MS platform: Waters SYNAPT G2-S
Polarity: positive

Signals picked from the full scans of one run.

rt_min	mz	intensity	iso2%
3.03	389.203	6.7e2	-
3.03	324.116	6.6e2	-
3.03	148.075	6.1e2	-
3.03	625.947	5.7e2	-
3.03	432.282	4.8e2	-
3.03	527.980	4.7e2	-
3.04	505.033	1.5e3	-
3.04	237.134	1.4e3	-
3.04	194.129	1.4e3	-
3.04	385.083	1.4e3	-
3.04	505.995	1.3e3	-
3.04	397.111	1.2e3	-
3.04	407.066	7.9e2	-
3.04	276.143	7.1e2	-
3.04	396.184	6.3e2	-
3.04	266.011	5.3e2	-
3.07	210.050	9.3e3	-
3.07	149.060	7.8e3	-
3.07	188.068	6.2e3	-
3.07	131.049	5.0e3	-
3.07	118.065	4.4e3	-
3.07	119.073	2.8e3	-
3.07	164.071	2.2e3	-
3.07	483.052	2.0e3	-
3.07	467.079	1.8e3	-
3.07	369.112	1.4e3	-
3.07	246.145	1.4e3	-
3.07	107.049	1.1e3	-
3.07	364.064	8.2e2	-
3.07	384.188	8.0e2	-
3.07	437.925	5.8e2	-
3.07	497.057	4.8e2	-
3.07	391.094	4.5e2	-
3.09	268.127	3.4e3	-
3.09	355.158	2.4e3	-
3.09	366.177	1.8e3	-
3.09	351.981	1.4e3	-
3.09	333.177	1.1e3	-
3.09	317.975	1.1e3	-
3.09	489.061	7.5e2	-
